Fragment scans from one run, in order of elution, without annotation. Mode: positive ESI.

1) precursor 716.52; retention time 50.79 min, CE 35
strong (>30%): 575.50
weak (<5%): 699.05

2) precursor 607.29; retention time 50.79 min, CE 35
strong (>30%): 547.44 548.41
medium (5-30%): 575.36
weak (<5%): 461.41 473.39 515.34 549.40 576.37 579.44 580.48

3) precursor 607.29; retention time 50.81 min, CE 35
strong (>30%): 547.42 548.41
medium (5-30%): 575.35
weak (<5%): 461.38 473.36 515.38 549.45 576.37 579.42

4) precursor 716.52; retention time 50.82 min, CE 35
strong (>30%): 575.50
weak (<5%): 699.20

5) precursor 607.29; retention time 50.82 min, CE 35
strong (>30%): 547.40 548.38
medium (5-30%): 575.39
weak (<5%): 461.44 473.38 515.32 549.48 576.43 578.58 579.44 580.49

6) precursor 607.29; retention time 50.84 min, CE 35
strong (>30%): 547.38 548.38
medium (5-30%): 575.42
weak (<5%): 461.36 473.37 515.39 549.37 576.49 579.41

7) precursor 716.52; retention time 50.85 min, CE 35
strong (>30%): 575.52

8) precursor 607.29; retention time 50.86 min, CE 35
strong (>30%): 547.41 548.42
medium (5-30%): 575.41
weak (<5%): 461.44 473.42 515.33 549.41 576.37 578.50 579.44 580.43

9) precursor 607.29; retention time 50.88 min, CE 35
strong (>30%): 547.39 548.41
weak (<5%): 461.41 473.36 515.31 549.52 575.36 576.41 578.36 579.44

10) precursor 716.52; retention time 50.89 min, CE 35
strong (>30%): 575.53
weak (<5%): 697.56

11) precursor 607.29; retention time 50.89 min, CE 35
strong (>30%): 547.44 548.39
medium (5-30%): 575.38
weak (<5%): 461.40 473.41 515.41 549.42 576.40 579.38 580.42

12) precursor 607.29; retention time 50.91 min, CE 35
strong (>30%): 547.36 548.39
weak (<5%): 461.42 473.34 515.42 549.46 575.44 576.44 578.38 579.41 589.44

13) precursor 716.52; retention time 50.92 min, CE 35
strong (>30%): 575.51

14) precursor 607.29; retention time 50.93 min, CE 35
strong (>30%): 547.42 548.39
medium (5-30%): 575.41
weak (<5%): 461.48 473.41 515.34 549.56 576.42 579.45 580.49 589.52

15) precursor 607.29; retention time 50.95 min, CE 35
strong (>30%): 547.43
medium (5-30%): 548.43 575.45
weak (<5%): 461.50 473.45 515.36 579.41 589.53

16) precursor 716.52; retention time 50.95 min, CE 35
strong (>30%): 575.59
weak (<5%): 698.04

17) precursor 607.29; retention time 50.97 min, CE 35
strong (>30%): 547.43 548.42
medium (5-30%): 575.38
weak (<5%): 461.42 473.38 515.32 549.41 576.38 579.43 589.45

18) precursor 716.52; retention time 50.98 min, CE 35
strong (>30%): 575.50
weak (<5%): 698.60

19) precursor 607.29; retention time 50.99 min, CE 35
strong (>30%): 547.39
medium (5-30%): 548.40 575.42
weak (<5%): 461.39 473.42 515.26 578.33 579.45

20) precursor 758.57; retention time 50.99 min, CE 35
strong (>30%): 481.31 519.40
medium (5-30%): 478.59 496.56 497.51 501.97 502.66 503.42 617.53 657.35 660.00 661.47 670.73 703.74 713.43 715.51 723.56 740.70 741.69
weak (<5%): 319.32 444.45 449.54 452.86 461.59 465.54 477.55 479.34 517.51 572.83 600.70 601.47 611.70 639.34 698.94 699.64 725.41

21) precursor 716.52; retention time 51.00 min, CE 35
strong (>30%): 575.54 576.54
medium (5-30%): 461.36
weak (<5%): 437.31 619.62 698.71 699.44

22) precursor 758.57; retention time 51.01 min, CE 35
strong (>30%): 481.47 501.44 502.42 519.33 599.43 699.92 721.38 722.67 738.38 739.49 741.36
medium (5-30%): 335.31 336.28 351.19 369.26 425.26 461.53 482.51 483.35 496.48 503.56 537.55 571.60 609.56 615.61 616.56 617.64 618.62 642.48 659.50 671.66 697.29 700.67 711.69 723.53 740.43

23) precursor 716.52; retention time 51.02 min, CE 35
strong (>30%): 575.49

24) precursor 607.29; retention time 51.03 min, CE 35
strong (>30%): 547.39
medium (5-30%): 548.39 575.39
weak (<5%): 461.36 473.44 515.35 576.48 579.42 589.44

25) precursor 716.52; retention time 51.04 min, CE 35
strong (>30%): 575.53 576.50
weak (<5%): 437.42 461.44 619.42 698.45 699.46

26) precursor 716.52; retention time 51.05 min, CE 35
strong (>30%): 575.51
weak (<5%): 698.73

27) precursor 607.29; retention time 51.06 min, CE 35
strong (>30%): 547.37
medium (5-30%): 548.35 575.38
weak (<5%): 461.46 473.31 515.37 578.47 579.44 589.56

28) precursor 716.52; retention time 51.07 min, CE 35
strong (>30%): 575.50
medium (5-30%): 576.51
weak (<5%): 461.39 619.52 698.86 699.52

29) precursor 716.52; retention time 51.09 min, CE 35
strong (>30%): 575.53
weak (<5%): 698.63

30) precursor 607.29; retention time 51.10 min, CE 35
strong (>30%): 547.42
medium (5-30%): 548.44 575.31
weak (<5%): 461.37 473.32 515.38 579.44 589.57

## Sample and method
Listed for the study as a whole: Medicago truncatula, blank sample
Instrument: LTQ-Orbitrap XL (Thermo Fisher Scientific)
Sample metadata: organism: Medicago truncatula; treatment: 34S-labeled; cultivar: Jemalong A17; tissue: shoot
Project: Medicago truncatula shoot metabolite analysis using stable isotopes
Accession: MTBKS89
